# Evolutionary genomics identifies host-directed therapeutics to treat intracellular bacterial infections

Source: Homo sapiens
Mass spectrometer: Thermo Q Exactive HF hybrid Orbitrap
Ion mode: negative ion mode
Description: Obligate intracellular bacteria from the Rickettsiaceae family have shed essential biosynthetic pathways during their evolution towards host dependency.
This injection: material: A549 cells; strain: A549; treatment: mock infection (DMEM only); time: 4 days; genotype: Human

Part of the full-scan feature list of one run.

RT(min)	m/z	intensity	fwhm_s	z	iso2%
7.19	219.845	7.8e5	15	-	-
7.19	320.058	2.6e5	3	-	-
7.19	601.153	1.0e5	2	-	-
7.20	151.061	2.6e5	4	-	-
7.20	125.900	1.7e5	11	-	-
7.20	189.035	1.3e5	4	-	-
7.20	223.900	1.0e5	7	-	-
7.20	187.038	3.6e5	3	-	-
7.20	197.067	1.6e5	4	-	-
7.21	183.043	3.3e5	7	-	-
7.21	90.988	2.1e5	5	-	-
7.21	173.926	1.1e5	7	-	-
7.22	160.877	3.4e5	2	-	-
7.22	162.875	3.1e5	2	-	-
7.22	247.112	3.1e5	5	-	-
7.22	160.835	2.4e5	7	-	-
7.22	164.798	1.3e5	5	-	-
7.22	267.848	5.1e5	15	-	-
7.23	91.020	2.6e5	5	-	-
7.23	223.839	1.0e5	19	-	-
7.23	134.895	1.0e5	4	-	-
7.24	160.880	5.2e5	8	-	-
7.24	162.878	4.9e5	8	-	-
7.24	220.853	1.1e5	6	-	-
7.24	215.140	7.2e5	2	1	-
7.24	265.851	6.9e5	15	-	-
7.24	160.803	4.7e5	3	-	-
7.24	160.848	3.3e5	10	-	-
7.24	197.857	2.8e5	6	-	-
7.24	195.759	2.0e5	3	-	-
7.24	235.109	1.4e5	5	-	-
7.25	199.751	1.2e5	3	-	-
7.25	255.745	1.0e5	3	-	-
7.27	190.072	1.2e5	4	-	-
7.27	346.963	3.3e5	3	-	-
7.27	382.940	2.1e5	3	-	-
7.27	348.960	1.9e5	3	-	-
7.27	64.519	1.2e5	4	-	-
7.27	322.023	1.2e5	5	-	-
7.28	285.094	3.9e5	4	-	-
7.28	336.091	2.9e5	3	-	-
7.28	384.937	1.6e5	3	-	-
7.28	320.075	1.3e5	4	-	-
7.29	162.800	6.3e5	5	-	-
7.29	197.756	3.5e5	2	-	-
7.29	160.850	3.3e5	13	-	-
7.29	164.797	1.9e5	8	-	-
7.29	199.754	1.7e5	3	-	-
7.29	195.863	1.2e5	5	-	-
7.29	132.946	1.2e5	2	-	-
7.29	255.748	1.0e5	4	-	-
7.30	180.900	9.1e5	14	-	-
7.30	315.833	2.3e5	12	-	-
7.30	102.949	1.9e5	12	-	-
7.30	160.852	1.3e5	7	-	-
7.30	93.008	1.3e5	27	-	-
7.30	222.842	1.3e5	13	-	-
7.30	186.865	1.2e5	6	-	-
7.30	168.875	1.0e5	13	-	-
7.31	182.896	2.5e5	13	-	-
7.31	192.929	1.4e5	15	-	-
7.31	336.859	1.3e5	7	-	-
7.31	134.047	1.2e5	10	-	-
7.31	146.046	1.8e5	3	-	-
7.32	170.871	1.3e6	14	-	-
7.32	160.834	3.6e5	6	-	-
7.32	125.900	1.8e5	6	-	-
7.32	143.865	1.1e5	6	-	-
7.32	223.798	1.0e5	9	-	-
7.33	126.881	6.9e5	15	-	-
7.33	123.902	4.6e5	15	-	-
7.33	128.878	3.7e5	12	-	-
7.33	191.855	2.2e5	7	-	-
7.33	317.830	2.1e5	14	-	-
7.33	164.876	1.8e5	4	-	-
7.33	92.920	1.2e5	10	-	-
7.33	138.907	1.2e5	11	-	-
7.34	138.860	2.8e5	14	-	-
7.34	189.858	1.3e6	7	-	-
7.34	160.881	6.8e5	5	-	-
7.34	160.835	5.2e5	6	-	-
7.34	164.874	2.0e5	5	-	-
7.34	160.061	1.9e5	4	-	-
7.34	91.001	1.3e5	2	-	-
7.34	326.830	1.0e5	6	-	-
7.35	339.838	1.2e5	10	-	-
7.36	146.938	7.6e5	23	-	-
7.36	160.805	6.8e5	6	-	-
7.36	162.800	5.7e5	3	-	-
7.36	136.910	3.0e5	14	-	-
7.36	141.868	1.8e5	8	-	-
7.36	185.866	1.3e5	6	-	-
7.36	188.933	1.3e5	20	-	-
7.36	134.836	1.0e5	8	-	-
7.36	132.840	1.0e5	9	-	-
7.37	172.868	8.6e5	13	-	-
7.37	231.932	8.0e5	15	-	-
7.37	174.865	1.5e5	6	-	-
7.37	275.880	1.1e5	8	-	-
7.38	258.916	2.4e5	2	-	-
7.38	154.928	1.4e5	4	-	-
7.38	164.957	1.2e5	2	-	-
7.38	283.078	1.1e5	4	-	-
7.38	248.887	1.0e5	3	-	-
7.38	266.088	1.1e6	2	-	-
7.38	268.104	1.0e6	2	-	-
7.38	225.062	7.8e5	2	-	-
7.38	119.035	2.8e5	16	-	-
7.38	326.903	2.8e5	1	-	-
7.38	220.083	2.5e5	2	-	-
7.38	113.024	1.8e5	2	-	-
7.38	161.045	1.8e5	2	-	-
7.38	71.014	1.3e5	1	-	-
7.38	101.024	1.2e5	3	-	-
7.38	293.049	1.2e5	2	-	-
7.38	143.035	1.1e5	2	-	-
7.39	394.891	5.5e5	2	-	-
7.39	646.857	1.5e5	8	-	-
7.39	714.844	1.3e5	3	-	-
7.40	113.989	1.2e6	1	-	-
7.40	98.907	1.9e5	3	-	-
7.44	154.996	1.1e5	3	-	-
7.45	181.016	5.1e5	2	-	-
7.46	170.944	6.7e5	8	-	-
7.46	68.996	4.1e5	4	-	-
7.46	180.963	3.4e5	21	-	-
7.47	84.991	4.4e5	11	-	-
7.48	240.929	4.0e5	8	-	-
7.49	522.914	5.6e5	9	-	-
7.49	578.869	2.8e5	7	-	-
7.49	65.434	2.1e5	11	-	-
7.49	250.965	1.4e6	10	-	-
7.49	238.932	1.2e6	8	-	-
7.49	306.919	1.2e6	8	-	-
7.49	374.907	6.6e5	8	-	-
7.49	510.881	3.9e5	6	-	-
7.49	172.941	2.1e5	11	-	-
7.49	130.230	1.3e5	12	-	-
7.50	860.848	1.1e6	11	1	-
7.50	62.242	5.8e5	10	-	-
7.50	442.894	5.1e5	7	-	-
7.50	68.996	3.7e5	4	-	-
7.50	96.234	3.5e5	9	-	-
7.50	96.236	2.8e5	10	-	-
7.50	444.891	1.6e5	8	-	-
7.51	758.867	1.3e6	9	-	-
7.51	759.368	4.7e5	9	-	-
7.51	79.239	4.5e5	10	-	-
7.51	894.842	4.4e5	6	-	-
7.51	157.012	2.2e5	8	-	-
7.51	113.233	2.0e5	9	-	-
7.52	826.855	7.3e5	7	-	-
7.52	79.237	6.3e5	10	-	-
7.52	308.916	3.7e5	7	-	-
7.52	657.387	3.6e5	7	-	-
7.52	623.393	3.5e5	6	-	-
7.52	793.362	3.5e5	7	2	-
7.52	72.988	1.8e5	5	-	-
7.52	65.435	1.7e5	11	-	-
7.52	72.989	1.2e5	6	-	-
7.52	622.892	1.2e6	8	-	-
7.52	62.240	8.5e5	10	-	-
7.52	691.381	4.5e5	5	2	-
7.52	376.904	2.9e5	6	-	-
7.52	113.231	2.7e5	10	-	-
7.52	130.228	1.8e5	10	-	-
7.53	180.927	6.5e5	7	-	-
7.53	725.375	4.6e5	9	2	-
7.53	112.648	4.5e5	3	-	-
7.53	726.878	1.7e5	6	-	-
7.53	147.225	1.2e5	5	-	-
7.54	658.890	2.5e5	11	-	-
7.54	827.355	2.5e5	9	-	-
7.55	249.036	6.7e5	6	-	-
7.55	248.892	6.7e5	2	-	-
7.55	181.020	5.2e5	5	-	-
7.55	180.930	5.0e5	2	-	-
7.55	68.996	2.9e5	7	-	-
7.55	554.905	1.8e5	8	-	-
7.56	180.982	3.0e5	9	-	-
7.58	248.886	5.7e5	4	-	-
7.58	302.698	2.5e5	4	-	-
7.58	623.894	1.7e5	5	-	-
7.58	228.049	1.4e5	3	-	-
7.58	82.972	1.1e5	11	-	-
7.59	384.794	2.4e5	7	-	-
7.61	128.035	2.1e5	5	-	-
7.62	589.399	1.1e5	2	-	-
7.64	222.098	8.6e5	4	-	-
7.64	268.104	2.7e5	5	-	-
7.64	384.802	1.9e5	7	-	-
7.64	895.343	1.8e5	8	-	-
7.64	452.751	1.1e5	8	-	-
7.65	249.033	5.9e5	10	-	-
7.65	827.857	1.6e5	6	-	-
7.65	113.233	1.2e5	7	-	-
7.65	134.047	1.0e5	4	-	-
7.66	623.894	1.2e5	4	-	-
7.67	112.966	8.3e5	4	-	-
7.67	68.996	2.2e5	2	-	-
7.67	91.019	1.6e5	9	-	-
7.67	84.009	1.3e5	4	-	-
7.68	248.949	3.7e5	3	-	-
7.68	317.046	2.2e5	9	-	-
7.68	316.041	1.2e5	4	-	-
7.70	180.982	2.6e5	6	-	-
7.70	520.886	1.4e5	4	-	-
7.74	302.694	2.2e5	4	-	-
7.74	128.959	1.7e5	4	-	-
7.77	68.996	3.1e5	6	-	-
7.77	180.930	4.4e5	7	-	-
7.79	384.801	1.7e5	4	-	-
7.79	90.988	1.4e5	9	-	-
7.79	589.399	1.1e5	3	-	-
7.79	317.056	2.8e5	5	-	-
7.80	316.041	1.2e5	2	-	-
7.81	68.996	2.9e5	4	-	-
7.81	453.102	1.3e5	10	-	-
7.82	187.109	2.5e5	9	-	-
7.82	327.970	1.3e5	6	-	-
7.82	895.343	1.4e5	3	-	-
7.83	248.885	6.4e5	3	-	-
7.83	249.029	5.5e5	2	-	-
7.83	316.840	4.2e5	3	-	-
7.83	278.115	3.5e5	6	-	-
7.83	180.983	2.9e5	4	-	-
7.83	196.023	2.8e5	10	-	-
7.83	331.998	1.4e5	8	-	-
7.83	201.054	1.3e5	8	-	-
7.83	72.988	1.1e5	9	-	-
7.83	308.916	1.1e5	9	-	-
7.84	227.077	1.0e6	8	-	-
7.84	180.963	3.2e5	6	-	-
7.84	182.075	3.0e5	8	-	-
7.84	68.996	2.6e5	3	-	-
7.84	346.102	2.3e5	6	-	-
7.84	384.906	1.5e5	4	-	-
7.84	691.881	1.4e5	4	-	-
7.85	249.033	7.9e5	3	-	-
7.85	181.016	5.3e5	4	-	-
7.85	317.052	5.1e5	3	-	-
7.85	248.892	4.2e5	3	-	-
7.85	248.976	4.1e5	14	-	-
7.85	316.969	3.2e5	13	-	-
7.85	385.074	2.9e5	5	-	-
7.85	264.010	2.0e5	7	-	-
7.85	384.791	1.7e5	4	-	-
7.85	255.096	1.6e5	7	-	-
7.85	414.090	1.5e5	4	-	-
7.85	65.435	1.5e5	7	-	-
7.85	113.233	1.3e5	10	-	-
7.85	259.982	1.1e5	6	-	-
7.85	726.878	1.0e5	3	-	-
7.86	188.000	2.0e5	7	-	-
7.87	174.041	3.1e5	7	-	-
7.87	452.744	1.0e5	2	-	-
7.88	179.056	7.1e5	7	-	-
7.88	112.995	3.2e5	14	-	-
7.89	225.061	7.5e5	6	-	-
7.89	353.094	1.0e5	3	-	-
7.90	124.007	7.0e5	8	-	-
7.90	217.119	3.7e5	4	-	-
7.90	248.892	3.1e5	3	-	-
7.90	191.995	3.0e5	9	-	-
7.90	133.067	2.4e5	10	-	-
7.90	91.020	2.2e5	5	-	-
7.90	285.107	1.7e5	4	-	-
7.90	128.035	6.7e5	9	-	-
7.90	316.849	2.0e5	3	-	-
7.90	97.012	1.3e5	10	-	-
7.91	317.052	2.5e5	3	-	-
7.91	90.988	1.9e5	3	-	-
7.92	112.993	7.5e5	3	3	-
7.92	91.020	2.2e5	14	-	-
7.93	249.036	2.9e5	2	-	-
7.93	180.964	2.0e5	3	-	-
7.93	259.130	1.5e5	3	-	-
7.93	895.343	1.3e5	3	-	-
7.93	385.077	1.2e5	5	-	-
7.93	384.801	1.1e5	4	-	-
7.95	269.021	2.4e5	3	-	-
7.95	266.989	2.4e5	6	-	-
7.96	247.039	4.0e5	3	-	-
7.96	241.080	2.1e5	3	-	-
7.96	126.905	6.3e5	7	-	-
7.97	173.093	1.1e6	3	1	-
7.98	199.001	6.8e5	6	1	-
7.98	112.964	4.1e5	2	-	-
7.98	123.902	1.3e5	7	-	-
7.98	510.881	1.1e5	22	-	-
7.98	578.869	1.1e5	5	-	-
7.98	394.891	3.6e5	7	-	-
7.98	166.975	1.9e5	5	-	-
7.98	442.894	1.5e5	10	-	-
7.98	462.878	1.3e5	7	-	-
7.98	128.959	1.3e5	29	-	-
7.98	390.901	1.2e5	12	-	-
7.99	258.146	6.2e5	3	1	-
8.00	112.981	1.3e5	3	-	-
8.01	126.905	7.4e5	3	-	-
8.01	259.130	5.8e5	3	1	-
8.01	441.054	1.2e5	3	-	-
8.02	305.079	3.7e5	3	1	-
8.02	373.066	1.4e5	3	-	-
8.02	112.982	1.4e5	3	-	-
8.03	136.863	6.1e5	7	-	-
8.04	88.040	2.5e5	1	-	-
8.05	285.107	2.9e5	4	-	-
8.05	278.115	1.7e5	4	1	-
8.07	203.017	9.6e5	9	1	-
8.07	334.024	2.3e5	3	-	-
8.07	192.989	9.9e4	3	-	-
8.08	261.028	9.2e5	3	1	-
8.08	198.050	8.6e5	3	1	-
8.08	176.000	8.4e5	3	-	-
8.08	235.076	6.7e5	3	1	-
8.08	245.114	5.5e5	4	1	-
8.08	173.093	3.5e5	3	-	-
8.08	129.976	3.4e5	9	-	-
8.08	266.038	2.4e5	3	-	-
8.08	191.050	2.4e5	3	-	-
8.08	187.109	1.9e5	3	-	-
8.08	276.102	1.8e5	3	-	-
8.08	402.012	1.6e5	3	-	-
8.08	311.975	1.3e5	3	-	-
8.08	113.024	6.6e5	2	1	-
8.08	179.056	4.0e5	5	-	-
8.08	112.963	3.9e5	4	-	-
8.08	227.077	3.5e5	4	-	-
8.08	349.102	3.0e5	3	1	-
8.08	520.910	2.9e5	2	-	-
8.08	225.062	2.7e5	5	1	-
8.08	156.028	2.2e5	3	-	-
8.08	588.898	2.0e5	2	-	-
8.08	112.982	1.8e5	3	-	-
8.08	374.109	1.2e5	3	-	-
8.09	258.146	1.3e6	3	1	-
8.09	89.024	1.3e6	39	-	-
8.09	130.051	1.2e6	3	1	-
8.09	281.114	1.1e6	3	1	-
8.09	159.047	1.0e6	3	1	84
8.09	324.054	4.9e5	3	1	-
8.09	140.986	4.7e5	4	-	-
8.09	420.118	4.6e5	3	1	-
8.09	134.047	2.9e5	9	-	-
8.09	321.035	2.4e5	3	-	-
8.09	177.034	2.3e5	3	-	-
8.09	367.096	1.7e5	3	1	-
8.09	308.099	1.5e5	3	-	-
8.09	149.045	1.3e5	5	-	-
8.09	202.089	1.1e5	3	-	-
8.09	413.157	1.1e5	3	-	-
8.09	280.032	1.1e5	3	-	-
8.09	268.059	1.1e5	3	-	-
8.09	249.078	1.1e5	3	-	-
8.10	277.993	1.1e6	3	1	-
8.10	403.165	9.0e5	2	1	-
8.10	233.971	3.5e5	4	-	-
8.10	370.115	2.7e5	3	1	-
8.10	274.974	2.5e5	3	-	-
8.10	98.907	2.1e5	5	-	-
8.10	229.937	2.1e5	4	-	-
8.10	283.051	2.0e5	3	-	-
8.10	254.926	1.8e5	12	-	-
8.10	400.146	1.8e5	2	-	-
8.10	328.048	1.6e5	3	-	-
8.10	120.012	1.5e5	4	-	-
8.10	116.928	1.5e5	5	-	-
8.10	416.176	1.4e5	3	-	-
8.10	190.984	1.3e5	4	-	-
8.10	282.146	1.3e5	3	-	-
8.10	271.091	1.3e5	3	-	-
8.10	176.037	1.1e5	5	-	-
8.10	233.930	1.1e5	4	-	-
8.10	360.086	1.0e5	2	-	-
8.10	316.151	1.0e5	3	-	-
8.11	61.988	9.2e5	3	-	-
8.11	287.052	6.4e5	3	1	-
8.11	211.082	4.6e5	3	-	-
8.11	102.957	4.3e5	12	-	-
8.11	232.931	3.6e5	4	1	-
8.11	115.004	3.1e5	4	-	-
8.11	94.995	2.0e5	7	-	-
8.11	144.992	1.9e5	8	-	-
8.11	322.914	1.8e5	11	-	-
8.11	111.020	1.7e5	3	-	-
8.11	112.964	1.5e5	6	-	-
8.11	440.952	1.5e5	5	-	-
8.11	89.276	1.4e5	3	-	-
8.11	282.043	1.4e5	4	-	-
8.11	497.199	1.2e5	3	-	-
8.11	89.278	1.1e5	3	-	-
8.11	172.958	1.1e5	5	-	-
8.11	195.051	1.1e5	5	-	-
8.11	119.035	9.9e4	5	-	-
8.11	234.994	9.8e4	4	-	-
8.11	215.104	1.3e6	4	1	-
8.11	425.091	7.0e5	3	1	-
8.11	196.073	6.3e5	2	1	-
8.11	447.136	5.6e5	3	1	-
